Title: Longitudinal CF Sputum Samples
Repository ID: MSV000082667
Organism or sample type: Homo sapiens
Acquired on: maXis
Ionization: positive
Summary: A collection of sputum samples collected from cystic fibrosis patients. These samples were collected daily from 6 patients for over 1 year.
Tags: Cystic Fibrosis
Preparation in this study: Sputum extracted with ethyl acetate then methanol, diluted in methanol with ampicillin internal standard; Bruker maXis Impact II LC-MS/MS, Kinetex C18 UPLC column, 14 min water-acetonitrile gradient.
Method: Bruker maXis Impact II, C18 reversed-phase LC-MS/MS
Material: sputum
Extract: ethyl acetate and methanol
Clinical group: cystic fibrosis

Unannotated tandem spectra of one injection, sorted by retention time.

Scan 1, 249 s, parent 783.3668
415.2327 ... 1000
369.1368 ... 645
183.1484 ... 414
302.1361 ... 401
579.2710 ... 355
466.1870 ... 284
551.2786 ... 280
211.1443 ... 251
416.2348 ... 238
528.3004 ... 235

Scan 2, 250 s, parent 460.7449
120.0814 ... 1000
230.0759 ... 392
279.1676 ... 368
159.0936 ... 225
263.1392 ... 208
185.1240 ... 205
217.1314 ... 191
431.2600 ... 177
166.0866 ... 176
302.2196 ... 162

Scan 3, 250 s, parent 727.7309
187.1447 ... 1000
263.1376 ... 637
215.1380 ... 599
727.7314 ... 396
517.2749 ... 293
725.3513 ... 237
229.1539 ... 176
725.4143 ... 161
330.1671 ... 160
724.3804 ... 146

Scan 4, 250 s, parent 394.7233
302.1322 ... 1000
173.0916 ... 741
145.0995 ... 390
120.0781 ... 388
221.1281 ... 330
86.0940 ... 291
284.1179 ... 247
243.1315 ... 227
199.1767 ... 181
132.1008 ... 179

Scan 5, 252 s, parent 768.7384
768.7358 ... 1000
145.0966 ... 109
766.3649 ... 108
173.0917 ... 92
765.3986 ... 89
419.1546 ... 84
429.2302 ... 76
672.3564 ... 74
229.1488 ... 71
500.2666 ... 70

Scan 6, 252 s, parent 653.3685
263.1383 ... 1000
120.0798 ... 999
377.1412 ... 938
279.1346 ... 892
344.1437 ... 762
341.2172 ... 727
349.1558 ... 624
557.3075 ... 568
557.3304 ... 544
548.7900 ... 530

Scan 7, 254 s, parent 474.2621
278.1535 ... 1000
136.0760 ... 886
253.1661 ... 829
120.0793 ... 469
229.1549 ... 454
201.1219 ... 323
251.0995 ... 317
391.2358 ... 302
86.0947 ... 294
180.1013 ... 280

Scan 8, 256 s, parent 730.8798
730.8779 ... 1000
259.1017 ... 507
415.2526 ... 375
372.1861 ... 369
202.0805 ... 280
187.1433 ... 253
571.3426 ... 237
344.1901 ... 235
504.2796 ... 182
215.1397 ... 150

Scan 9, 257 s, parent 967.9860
967.9814 ... 1000
964.8773 ... 176
965.4792 ... 157
440.2470 ... 114
752.8821 ... 110
966.4658 ... 98
964.5049 ... 83
964.2043 ... 80
837.9205 ... 79
855.5002 ... 76

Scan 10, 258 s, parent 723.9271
187.1434 ... 1000
212.0998 ... 404
316.1484 ... 388
215.1380 ... 322
721.4113 ... 295
429.2331 ... 285
229.1525 ... 266
330.1643 ... 262
325.1879 ... 250
509.8178 ... 247

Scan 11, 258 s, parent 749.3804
749.3829 ... 1000
229.1522 ... 665
486.2554 ... 271
745.4238 ... 236
263.1376 ... 201
136.0731 ... 180
746.4373 ... 177
373.1735 ... 170
348.1503 ... 165
747.4161 ... 142

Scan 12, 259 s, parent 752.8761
229.1538 ... 1000
749.7100 ... 447
749.3843 ... 359
750.0395 ... 284
638.7999 ... 239
415.2221 ... 223
639.2988 ... 218
750.4172 ... 170
749.0746 ... 163
136.0768 ... 162

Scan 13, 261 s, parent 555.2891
276.1324 ... 1000
229.1548 ... 507
120.0801 ... 437
230.0751 ... 344
279.1703 ... 245
389.2198 ... 202
202.0819 ... 172
230.1552 ... 147
121.0831 ... 139
277.1338 ... 136

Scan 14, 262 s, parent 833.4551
831.9327 ... 1000
831.4321 ... 854
665.3634 ... 145
584.8191 ... 140
833.4647 ... 129
643.3573 ... 80
215.1357 ... 78
229.1555 ... 68
831.0992 ... 62
614.3434 ... 60

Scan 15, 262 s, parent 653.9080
342.2008 ... 1000
341.2184 ... 799
228.1341 ... 662
441.2744 ... 382
440.2836 ... 380
229.1135 ... 376
343.2090 ... 339
166.0835 ... 250
434.2702 ... 243
213.1570 ... 230

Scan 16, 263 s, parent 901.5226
901.5231 ... 1000
528.2994 ... 677
415.2164 ... 547
770.4299 ... 414
641.3837 ... 406
529.3039 ... 271
500.3070 ... 175
642.3863 ... 162
771.4339 ... 161
510.2920 ... 149

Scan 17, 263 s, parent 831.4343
831.4301 ... 1000
600.3182 ... 284
828.4689 ... 195
601.3281 ... 175
827.9732 ... 147
829.4681 ... 144
583.2884 ... 142
229.1541 ... 106
829.7729 ... 87
487.2278 ... 77

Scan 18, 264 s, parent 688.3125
159.0914 ... 1000
240.0978 ... 525
301.1551 ... 424
557.2170 ... 404
318.1800 ... 391
371.1387 ... 368
529.2195 ... 258
318.1263 ... 247
290.1330 ... 232
558.2186 ... 166

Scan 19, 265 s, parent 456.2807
229.1532 ... 1000
173.1264 ... 411
370.2065 ... 288
257.1213 ... 274
242.1463 ... 260
201.1247 ... 196
314.2080 ... 176
353.1824 ... 171
230.1599 ... 169
259.1752 ... 147

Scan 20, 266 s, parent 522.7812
120.0792 ... 1000
263.1385 ... 785
215.1191 ... 487
104.0527 ... 458
217.1351 ... 322
136.0753 ... 248
245.1309 ... 233
166.0877 ... 212
211.1416 ... 182
297.1378 ... 180

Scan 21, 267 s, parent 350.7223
201.1241 ... 1000
229.1167 ... 487
86.0974 ... 410
160.0430 ... 250
315.1928 ... 249
202.1327 ... 234
157.1066 ... 177
298.1634 ... 169
343.1848 ... 157
230.1185 ... 125

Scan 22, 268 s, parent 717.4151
571.3244 ... 1000
359.1724 ... 825
472.2548 ... 735
246.0928 ... 527
717.4161 ... 525
572.3249 ... 281
458.2466 ... 252
358.2159 ... 228
229.1536 ... 223
471.2994 ... 211

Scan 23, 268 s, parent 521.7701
120.0809 ... 1000
512.7634 ... 330
417.2627 ... 277
263.1386 ... 265
217.1348 ... 188
267.1353 ... 166
215.1210 ... 111
245.1310 ... 108
249.1237 ... 106
104.0528 ... 102

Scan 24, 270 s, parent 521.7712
120.0798 ... 1000
217.1349 ... 354
263.1363 ... 275
245.1338 ... 259
279.1718 ... 251
417.2582 ... 220
121.0808 ... 192
136.0736 ... 190
215.1231 ... 187
249.1228 ... 149

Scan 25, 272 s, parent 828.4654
828.4625 ... 1000
500.2708 ... 411
429.2409 ... 257
762.4205 ... 178
762.9200 ... 164
501.2744 ... 139
713.3831 ... 123
578.3421 ... 121
824.4146 ... 113
387.1861 ... 112

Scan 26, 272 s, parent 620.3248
235.1058 ... 1000
207.1104 ... 812
302.1510 ... 543
564.3101 ... 427
120.0812 ... 301
86.0952 ... 214
417.2456 ... 193
334.1747 ... 187
303.1548 ... 153
503.2693 ... 153

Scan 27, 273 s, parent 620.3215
207.1124 ... 1000
235.1075 ... 817
620.3221 ... 449
564.3104 ... 323
334.1780 ... 198
208.1135 ... 172
288.1978 ... 155
214.1170 ... 130
236.1131 ... 113
219.1460 ... 112

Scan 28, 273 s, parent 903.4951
903.4915 ... 1000
477.2697 ... 137
633.3639 ... 115
588.3420 ... 113
589.3477 ... 92
677.3392 ... 86
739.4407 ... 80
441.2693 ... 79
637.8662 ... 71
899.4565 ... 61

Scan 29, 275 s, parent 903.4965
903.4962 ... 1000
477.2676 ... 279
588.3402 ... 223
441.2697 ... 182
637.3688 ... 140
478.2784 ... 108
659.3398 ... 108
739.4415 ... 97
896.4850 ... 93
900.5220 ... 91

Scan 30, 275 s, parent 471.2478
120.0798 ... 1000
417.2583 ... 336
418.2603 ... 171
389.2722 ... 169
229.1530 ... 139
270.1876 ... 107
201.1327 ... 105
390.2672 ... 103
342.2095 ... 99
313.1571 ... 93

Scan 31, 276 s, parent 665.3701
173.1264 ... 1000
443.2527 ... 516
428.2848 ... 416
201.1227 ... 300
591.3469 ... 263
213.0866 ... 228
259.1049 ... 212
615.2817 ... 175
592.3535 ... 175
231.1687 ... 165

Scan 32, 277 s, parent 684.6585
247.1118 ... 1000
136.0765 ... 289
229.1517 ... 233
263.1433 ... 168
342.1998 ... 154
185.1656 ... 147
159.0915 ... 133
515.5741 ... 132
261.1488 ... 126
248.1098 ... 124

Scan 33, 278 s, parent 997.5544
997.5566 ... 1000
994.4815 ... 100
778.4174 ... 86
988.4665 ... 83
837.2433 ... 63
952.7308 ... 63
903.9547 ... 62
928.4197 ... 62
994.5638 ... 62
612.3621 ... 60

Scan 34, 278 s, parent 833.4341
229.1542 ... 1000
831.1734 ... 195
831.5075 ... 187
833.4367 ... 169
187.1409 ... 166
215.1349 ... 153
831.8462 ... 127
830.3992 ... 111
230.1567 ... 107
790.2065 ... 96

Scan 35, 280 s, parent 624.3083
247.1107 ... 1000
185.1644 ... 395
248.1131 ... 148
213.1581 ... 133
624.3152 ... 97
186.1684 ... 74
622.0213 ... 68
120.0800 ... 61
487.7652 ... 59
249.1046 ... 56

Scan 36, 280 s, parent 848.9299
807.9984 ... 1000
300.1916 ... 298
187.1070 ... 273
189.1222 ... 168
229.1504 ... 162
843.6412 ... 160
197.1272 ... 156
847.3756 ... 133
544.3174 ... 132
845.1502 ... 115

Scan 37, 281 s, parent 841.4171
841.4130 ... 1000
440.2157 ... 364
839.4161 ... 243
839.4525 ... 232
756.9025 ... 227
797.3993 ... 201
381.1782 ... 182
350.1572 ... 164
539.2704 ... 151
579.0786 ... 139

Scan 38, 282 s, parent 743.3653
743.3656 ... 1000
564.3124 ... 356
246.0938 ... 330
288.2045 ... 227
579.2563 ... 217
734.3538 ... 190
417.2435 ... 186
104.0546 ... 181
677.8077 ... 159
448.2114 ... 152

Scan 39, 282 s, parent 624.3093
247.1091 ... 1000
622.0341 ... 423
185.1620 ... 303
248.1120 ... 166
328.1848 ... 160
549.7780 ... 152
344.1959 ... 131
229.1528 ... 130
487.2652 ... 126
323.1434 ... 125

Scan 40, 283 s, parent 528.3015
425.2326 ... 1000
173.1255 ... 848
205.0817 ... 760
510.3214 ... 342
197.1277 ... 265
426.2408 ... 252
187.0696 ... 240
229.1150 ... 160
86.0972 ... 147
201.1221 ... 132

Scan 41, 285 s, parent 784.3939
784.3906 ... 1000
120.0806 ... 309
235.1056 ... 245
187.1051 ... 226
136.0745 ... 201
739.8499 ... 199
782.0910 ... 189
782.4994 ... 186
187.0711 ... 167
667.3354 ... 165

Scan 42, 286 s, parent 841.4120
841.4123 ... 1000
448.2175 ... 229
349.1485 ... 165
276.1159 ... 150
797.3897 ... 130
704.3512 ... 124
796.8893 ... 122
703.8572 ... 112
745.3693 ... 108
797.8842 ... 101

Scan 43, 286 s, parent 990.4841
229.1525 ... 1000
990.4828 ... 286
640.3430 ... 211
230.1566 ... 154
865.7417 ... 139
320.6813 ... 135
844.1039 ... 124
757.9409 ... 118
737.6454 ... 113
970.7858 ... 112

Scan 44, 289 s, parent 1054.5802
1054.5829 ... 1000
518.2977 ... 521
923.4978 ... 360
760.4180 ... 337
631.3844 ... 253
761.4279 ... 249
419.2319 ... 213
519.2983 ... 178
924.4943 ... 154
632.3817 ... 127

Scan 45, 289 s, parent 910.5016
682.3519 ... 1000
169.1339 ... 845
229.1542 ... 679
486.2336 ... 644
425.2808 ... 432
487.2389 ... 335
683.3622 ... 307
583.2867 ... 281
458.2376 ... 278
448.2140 ... 226

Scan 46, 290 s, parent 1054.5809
1054.5818 ... 1000
760.4236 ... 363
518.2995 ... 331
631.3824 ... 239
923.4895 ... 228
761.4279 ... 224
924.4900 ... 148
632.3876 ... 134
661.3638 ... 105
519.3092 ... 91

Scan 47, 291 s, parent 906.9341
906.9341 ... 1000
898.4178 ... 103
682.3563 ... 98
579.2632 ... 64
187.0717 ... 57
862.9110 ... 55
347.1528 ... 48
333.1186 ... 45
246.0863 ... 40
769.8642 ... 36

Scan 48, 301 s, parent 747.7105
747.7048 ... 1000
246.0900 ... 498
333.1208 ... 208
247.0966 ... 158
741.6992 ... 145
719.5433 ... 133
731.6927 ... 130
745.8997 ... 126
719.8896 ... 120
703.3734 ... 120

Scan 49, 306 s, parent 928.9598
928.9533 ... 1000
417.2441 ... 131
926.9922 ... 117
373.1873 ... 116
835.9379 ... 108
260.1022 ... 89
564.3047 ... 62
829.4304 ... 62
873.9268 ... 60
157.1385 ... 60

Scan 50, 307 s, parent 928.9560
928.9505 ... 1000
926.0189 ... 105
927.0037 ... 96
832.4021 ... 82
926.4862 ... 76
835.9573 ... 76
873.3817 ... 70
925.0145 ... 70
203.0863 ... 59
585.2990 ... 57

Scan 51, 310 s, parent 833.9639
833.9619 ... 1000
450.2372 ... 576
563.3205 ... 572
775.4781 ... 324
519.2118 ... 323
832.4492 ... 270
343.2008 ... 266
322.1533 ... 263
662.3885 ... 198
390.1750 ... 186

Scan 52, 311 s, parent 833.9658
833.9647 ... 1000
450.2409 ... 404
234.1227 ... 198
322.1413 ... 162
185.1608 ... 154
775.4794 ... 130
830.4315 ... 121
718.4089 ... 120
776.4843 ... 113
830.8177 ... 113

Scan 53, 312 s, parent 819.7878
557.3201 ... 1000
819.7922 ... 521
628.3513 ... 471
756.4146 ... 454
558.3205 ... 402
629.3674 ... 355
757.4230 ... 332
300.1259 ... 295
753.1166 ... 295
794.9513 ... 285

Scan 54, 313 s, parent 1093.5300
1093.5243 ... 1000
1090.5321 ... 92
817.8361 ... 80
215.1454 ... 79
369.1855 ... 73
921.8495 ... 73
1071.8433 ... 73
795.4292 ... 71
1088.0209 ... 70
1072.6383 ... 68

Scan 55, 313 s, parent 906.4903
187.1068 ... 1000
188.1075 ... 261
906.4902 ... 198
845.1418 ... 181
288.1546 ... 161
86.0984 ... 145
786.3765 ... 143
263.1442 ... 141
903.4786 ... 138
120.0800 ... 130

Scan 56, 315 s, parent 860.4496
381.1763 ... 1000
494.2594 ... 875
860.4476 ... 805
267.1325 ... 692
777.9073 ... 691
778.9012 ... 541
851.4374 ... 538
778.4044 ... 447
851.9429 ... 412
670.3744 ... 376

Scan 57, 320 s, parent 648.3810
229.1556 ... 1000
217.1358 ... 340
315.1682 ... 185
342.2387 ... 170
129.1031 ... 142
104.0518 ... 140
357.1794 ... 136
485.2689 ... 98
245.1345 ... 93
86.0971 ... 88

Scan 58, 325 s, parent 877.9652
778.4213 ... 1000
777.9156 ... 708
778.9213 ... 561
495.2754 ... 547
295.1645 ... 434
665.3925 ... 407
793.4400 ... 403
730.3790 ... 394
777.3605 ... 387
778.3597 ... 337

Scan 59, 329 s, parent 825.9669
825.9625 ... 1000
547.3267 ... 806
519.2175 ... 538
434.2402 ... 535
738.9142 ... 411
306.1537 ... 375
759.4716 ... 318
101.0720 ... 308
435.2462 ... 280
262.1205 ... 272

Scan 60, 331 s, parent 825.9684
434.2403 ... 1000
825.9670 ... 901
547.3251 ... 656
646.3914 ... 525
306.1511 ... 369
435.2473 ... 355
519.2239 ... 292
759.4735 ... 280
779.3788 ... 269
647.3961 ... 263

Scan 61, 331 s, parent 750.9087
750.9117 ... 1000
739.9109 ... 986
740.1508 ... 957
740.4154 ... 440
389.3046 ... 430
739.6552 ... 339
735.6578 ... 234
611.5412 ... 212
403.1815 ... 174
86.1029 ... 135

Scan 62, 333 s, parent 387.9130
129.1031 ... 1000
240.1465 ... 869
268.1345 ... 669
105.0664 ... 661
157.1091 ... 610
112.0819 ... 562
326.6987 ... 509
95.0837 ... 506
385.2311 ... 455
191.1093 ... 449

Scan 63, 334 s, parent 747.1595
743.6618 ... 1000
743.4102 ... 645
743.9118 ... 395
744.3997 ... 271
184.0698 ... 215
740.1624 ... 185
401.2003 ... 160
739.6456 ... 141
744.1440 ... 137
120.0828 ... 134

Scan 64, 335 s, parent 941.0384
285.1700 ... 1000
181.0929 ... 978
769.2083 ... 882
695.3655 ... 867
243.1273 ... 830
516.2692 ... 800
796.4749 ... 785
494.2931 ... 748
716.7448 ... 748
937.7973 ... 741

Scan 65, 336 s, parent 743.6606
743.6612 ... 1000
739.1631 ... 108
603.5475 ... 95
598.3617 ... 88
606.5552 ... 86
671.3401 ... 84
295.1134 ... 76
740.3920 ... 75
704.6191 ... 70
283.1346 ... 68

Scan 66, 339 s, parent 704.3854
184.0719 ... 1000
704.3817 ... 224
217.1378 ... 125
339.2879 ... 80
185.0754 ... 70
701.1389 ... 54
274.2721 ... 49
157.1019 ... 48
665.5741 ... 48
701.5685 ... 46

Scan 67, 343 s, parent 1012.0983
1012.0967 ... 1000
229.1569 ... 238
457.2737 ... 161
1008.8276 ... 127
592.1526 ... 113
1009.9612 ... 107
835.8079 ... 103
554.3162 ... 96
1010.5146 ... 95
1010.5844 ... 94

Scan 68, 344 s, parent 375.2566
157.1067 ... 1000
317.1253 ... 816
149.1335 ... 755
155.0666 ... 749
268.1739 ... 735
116.0745 ... 708
139.0748 ... 673
359.1531 ... 667
177.1465 ... 660
109.0989 ... 640

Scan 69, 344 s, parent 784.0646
184.0716 ... 1000
120.0823 ... 121
473.3418 ... 107
495.3227 ... 107
651.3104 ... 104
782.5643 ... 100
662.4090 ... 100
601.7656 ... 94
780.0166 ... 94
136.0784 ... 90

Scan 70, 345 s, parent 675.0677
184.0728 ... 1000
86.0972 ... 154
231.1716 ... 146
185.0769 ... 116
457.2612 ... 115
227.0990 ... 110
186.0830 ... 76
340.1829 ... 73
243.1349 ... 58
265.1098 ... 56

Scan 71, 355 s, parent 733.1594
184.0723 ... 1000
733.1552 ... 365
272.1738 ... 138
730.8782 ... 137
730.9421 ... 124
728.3969 ... 118
728.6599 ... 115
129.1062 ... 111
603.3356 ... 106
542.9876 ... 105

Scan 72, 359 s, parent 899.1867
229.1537 ... 1000
731.4255 ... 158
263.1371 ... 146
731.6304 ... 145
849.9740 ... 130
868.5232 ... 126
692.3720 ... 119
797.5030 ... 114
342.2412 ... 107
640.3610 ... 107

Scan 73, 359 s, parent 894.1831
229.1550 ... 1000
868.5204 ... 216
640.3759 ... 193
848.9865 ... 134
792.4296 ... 123
692.8902 ... 121
230.1552 ... 112
793.4373 ... 104
792.9221 ... 97
528.2860 ... 83

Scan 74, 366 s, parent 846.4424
415.2101 ... 1000
119.0857 ... 755
437.1917 ... 568
416.2126 ... 278
281.1366 ... 261
135.0802 ... 258
120.0892 ... 46
282.1394 ... 42
417.2162 ... 39
438.2022 ... 36

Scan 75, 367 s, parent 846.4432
415.2108 ... 1000
119.0856 ... 561
437.1930 ... 497
416.2130 ... 241
135.0800 ... 226
281.1379 ... 165
120.0885 ... 53
417.2157 ... 46
147.0635 ... 45
432.2368 ... 38

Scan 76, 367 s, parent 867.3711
453.1666 ... 1000
454.1703 ... 178
437.1942 ... 116
455.1695 ... 89
187.1417 ... 27
456.1682 ... 26
438.1998 ... 24
452.2451 ... 23
215.1392 ... 22
415.2170 ... 22

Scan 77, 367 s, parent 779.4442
437.1924 ... 1000
438.1921 ... 434
389.3073 ... 270
415.2140 ... 213
633.8561 ... 186
416.2047 ... 140
184.0762 ... 127
217.1334 ... 108
416.2918 ... 103
638.3550 ... 103

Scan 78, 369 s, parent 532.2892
119.0859 ... 1000
120.0885 ... 197
135.0782 ... 145
133.0655 ... 132
263.1238 ... 120
118.0838 ... 104
107.0820 ... 89
104.0572 ... 84
389.3013 ... 83
264.2678 ... 76

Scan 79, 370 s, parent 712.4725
280.2615 ... 1000
437.1912 ... 369
281.2638 ... 120
298.2754 ... 78
262.2445 ... 69
438.1955 ... 69
250.2496 ... 42
129.1019 ... 40
171.1102 ... 34
453.1664 ... 30

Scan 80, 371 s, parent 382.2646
264.2677 ... 1000
121.0619 ... 342
268.1766 ... 324
253.1434 ... 317
296.3008 ... 292
109.1116 ... 290
107.0872 ... 286
121.1017 ... 286
323.1442 ... 281
256.1277 ... 277

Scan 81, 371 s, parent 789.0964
184.0732 ... 1000
786.5955 ... 421
605.5438 ... 273
488.2573 ... 208
559.2910 ... 161
489.2559 ... 59
606.5524 ... 55
518.2957 ... 53
249.1640 ... 52
185.0716 ... 52

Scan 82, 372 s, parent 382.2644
268.1820 ... 1000
264.2630 ... 845
185.0991 ... 841
137.1320 ... 663
143.0043 ... 520
138.0916 ... 500
210.1273 ... 488
137.0608 ... 442
198.1221 ... 442
328.2440 ... 442

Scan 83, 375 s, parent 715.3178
715.3138 ... 1000
184.0710 ... 381
577.5225 ... 292
337.2733 ... 266
713.5234 ... 222
437.1956 ... 195
129.1084 ... 160
325.1538 ... 154
295.1137 ... 151
339.2790 ... 149

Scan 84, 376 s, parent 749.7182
389.3047 ... 1000
361.2780 ... 718
605.5425 ... 703
277.1535 ... 647
249.1581 ... 626
611.5438 ... 487
184.0769 ... 389
364.2554 ... 351
606.5522 ... 333
250.1702 ... 306

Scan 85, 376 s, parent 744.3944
184.0738 ... 1000
605.5499 ... 717
603.5359 ... 288
136.0757 ... 180
277.1525 ... 171
348.1938 ... 141
742.5759 ... 141
604.5359 ... 138
518.2994 ... 127
538.2505 ... 125

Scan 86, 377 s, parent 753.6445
389.3044 ... 1000
136.0761 ... 611
283.1276 ... 572
611.5373 ... 419
364.2628 ... 389
343.1988 ... 364
361.2735 ... 230
613.5446 ... 215
390.2950 ... 214
363.2885 ... 174

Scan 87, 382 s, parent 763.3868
184.0725 ... 1000
274.0915 ... 312
760.5850 ... 251
761.5864 ... 187
366.1398 ... 179
204.0876 ... 165
168.0643 ... 146
292.1008 ... 92
521.5031 ... 91
520.5004 ... 83

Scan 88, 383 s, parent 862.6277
520.5042 ... 1000
540.5306 ... 215
844.6073 ... 193
521.5046 ... 183
603.5314 ... 177
539.5222 ... 114
502.4957 ... 99
599.4988 ... 99
522.5195 ... 98
372.1925 ... 74

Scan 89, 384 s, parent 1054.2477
358.1709 ... 1000
1054.2510 ... 136
359.1735 ... 132
471.2543 ... 90
360.1728 ... 26
594.3497 ... 23
147.0793 ... 20

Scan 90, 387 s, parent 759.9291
184.0728 ... 1000
274.0877 ... 333
542.3176 ... 282
366.1316 ... 265
520.5129 ... 187
168.0659 ... 176
204.0863 ... 149
437.1873 ... 122
256.0767 ... 118
543.3239 ... 113

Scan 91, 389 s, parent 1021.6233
520.3361 ... 1000
184.0728 ... 729
521.3381 ... 251
520.5115 ... 221
542.3178 ... 188
524.2751 ... 160
544.3326 ... 154
503.3023 ... 126
361.2848 ... 101
522.3416 ... 92

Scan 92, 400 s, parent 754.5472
389.3030 ... 1000
754.5420 ... 852
184.0720 ... 786
363.2871 ... 434
382.2635 ... 416
390.3051 ... 377
611.5443 ... 218
364.2609 ... 200
518.3146 ... 195
361.2711 ... 188

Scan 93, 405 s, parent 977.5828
454.2924 ... 1000
496.3369 ... 654
313.2737 ... 367
339.2919 ... 280
436.2791 ... 277
455.2950 ... 255
497.3432 ... 248
518.3187 ... 189
631.6210 ... 153
524.3023 ... 88

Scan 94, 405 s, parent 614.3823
264.2669 ... 1000
138.0557 ... 944
339.2890 ... 775
520.5092 ... 762
204.0874 ... 739
168.0674 ... 508
502.4964 ... 495
186.0748 ... 450
265.2717 ... 384
496.3363 ... 222

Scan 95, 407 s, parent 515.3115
459.2459 ... 1000
104.1069 ... 294
313.2717 ... 99
515.3119 ... 74
460.2532 ... 72
478.3265 ... 54
146.9828 ... 49
449.2010 ... 22
415.2178 ... 21

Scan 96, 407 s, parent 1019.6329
496.3380 ... 1000
518.3238 ... 232
497.3434 ... 188
519.3168 ... 139
1017.6892 ... 117
522.3528 ... 100
498.3453 ... 83
184.0736 ... 66
339.2879 ... 59
520.3245 ... 54

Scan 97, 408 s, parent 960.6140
339.2889 ... 1000
480.3076 ... 282
340.2925 ... 229
481.3089 ... 107
518.3233 ... 28
216.0622 ... 22

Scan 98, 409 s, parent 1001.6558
522.3538 ... 1000
184.0726 ... 386
523.3560 ... 310
339.2902 ... 71
544.3336 ... 55
524.3575 ... 55
480.3047 ... 38
504.3435 ... 28
340.2901 ... 25
519.3228 ... 23

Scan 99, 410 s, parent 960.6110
544.3351 ... 1000
339.2874 ... 359
184.0738 ... 323
545.3387 ... 230
480.3052 ... 176
522.3596 ... 159
485.2548 ... 135
340.2916 ... 116
486.2616 ... 98
501.2328 ... 91

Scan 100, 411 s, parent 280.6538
184.0705 ... 1000
124.9998 ... 673
104.1053 ... 385
216.9789 ... 354
190.9632 ... 312
136.9300 ... 233
154.9419 ... 220
228.9743 ... 194
126.0036 ... 157
86.0948 ... 137

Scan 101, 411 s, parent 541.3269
485.2622 ... 1000
339.2871 ... 376
146.9822 ... 371
184.0743 ... 209
475.2113 ... 203
541.3246 ... 143
104.1088 ... 76
86.0961 ... 69
486.2623 ... 63
340.2943 ... 50

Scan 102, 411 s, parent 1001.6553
522.3557 ... 1000
184.0737 ... 375
480.3068 ... 349
523.3621 ... 302
339.2877 ... 244
544.3382 ... 151
524.3576 ... 82
462.2986 ... 61
481.3092 ... 57
504.3382 ... 42

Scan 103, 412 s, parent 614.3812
138.0560 ... 1000
264.2681 ... 964
168.0645 ... 517
520.5114 ... 503
204.0839 ... 441
366.1405 ... 409
186.0795 ... 302
265.2710 ... 259
521.5037 ... 251
126.0584 ... 244

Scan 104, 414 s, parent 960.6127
480.3074 ... 1000
339.2879 ... 283
481.3109 ... 244
462.2975 ... 203
482.3617 ... 166
482.3163 ... 61
340.2937 ... 53
463.2997 ... 48
483.3665 ... 42
419.2547 ... 40

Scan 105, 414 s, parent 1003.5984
480.3078 ... 1000
522.3526 ... 409
339.2877 ... 244
481.3118 ... 229
462.2976 ... 176
482.3567 ... 136
523.3583 ... 131
184.0735 ... 103
524.2882 ... 60
483.3589 ... 58

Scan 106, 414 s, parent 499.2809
459.2467 ... 1000
475.2153 ... 306
339.2870 ... 189
184.0732 ... 153
441.2337 ... 130
460.2565 ... 59
482.3601 ... 53
120.9654 ... 45
496.3384 ... 45
476.2170 ... 39

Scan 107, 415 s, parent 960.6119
482.3590 ... 1000
480.3058 ... 805
522.3536 ... 508
339.2883 ... 289
483.3615 ... 218
481.3086 ... 193
462.2960 ... 185
523.3549 ... 113
438.2954 ... 74
340.2926 ... 59

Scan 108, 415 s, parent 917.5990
480.3053 ... 1000
482.3581 ... 870
438.2951 ... 451
339.2879 ... 431
481.3100 ... 209
462.2960 ... 191
483.3637 ... 170
439.3026 ... 97
104.1075 ... 74
340.2888 ... 68

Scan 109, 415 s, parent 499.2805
459.2443 ... 1000
184.0739 ... 626
441.2385 ... 271
104.1086 ... 232
266.2851 ... 194
313.2758 ... 185
475.2152 ... 160
339.2905 ... 141
451.2110 ... 133
482.3588 ... 123

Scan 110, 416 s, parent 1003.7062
522.3532 ... 1000
482.3589 ... 518
523.3567 ... 276
1003.7064 ... 228
483.3621 ... 131
480.3451 ... 107
524.3553 ... 51
104.1074 ... 48
1001.6968 ... 47
184.0726 ... 34

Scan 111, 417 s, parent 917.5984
480.3425 ... 1000
482.3590 ... 898
544.3368 ... 498
481.3451 ... 365
339.2869 ... 284
438.3026 ... 259
481.3114 ... 243
522.3537 ... 182
545.3431 ... 166
483.3702 ... 137

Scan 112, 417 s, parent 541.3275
485.2621 ... 1000
104.1076 ... 304
541.3244 ... 175
339.2860 ... 109
504.3424 ... 87
486.2627 ... 85
511.7914 ... 60
512.2879 ... 56
146.9811 ... 38
505.3529 ... 23

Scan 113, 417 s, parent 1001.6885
522.3536 ... 1000
480.3430 ... 681
523.3582 ... 298
1001.6914 ... 247
482.3582 ... 199
481.3451 ... 168
184.0734 ... 88
524.3596 ... 60
104.1084 ... 58
504.3395 ... 51

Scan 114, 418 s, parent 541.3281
485.2647 ... 1000
104.1075 ... 338
541.3312 ... 74
340.2911 ... 56
339.2887 ... 49
505.3413 ... 49
184.0753 ... 47
504.3322 ... 38
522.3455 ... 33
512.2917 ... 32

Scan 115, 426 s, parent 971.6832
508.3743 ... 1000
464.3132 ... 385
509.3795 ... 297
506.3584 ... 296
630.6181 ... 223
264.2651 ... 122
507.3607 ... 106
510.3537 ... 99
631.6218 ... 76
465.3162 ... 74

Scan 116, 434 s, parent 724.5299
184.0722 ... 1000
337.2708 ... 543
585.5229 ... 384
361.2718 ... 294
185.0760 ... 279
339.2873 ... 164
363.2837 ... 135
203.1811 ... 134
586.5255 ... 130
542.4842 ... 112

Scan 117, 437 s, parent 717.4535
184.0732 ... 1000
577.5168 ... 260
382.2717 ... 102
578.5219 ... 82
268.2307 ... 79
185.0743 ... 62
337.2697 ... 56
383.2705 ... 37
339.2860 ... 32
467.3552 ... 28

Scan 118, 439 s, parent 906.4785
906.4784 ... 1000
627.5308 ... 557
628.5323 ... 314
546.3543 ... 206
629.5483 ... 160
845.1449 ... 156
625.5172 ... 150
136.0763 ... 147
630.5427 ... 137
647.5093 ... 119
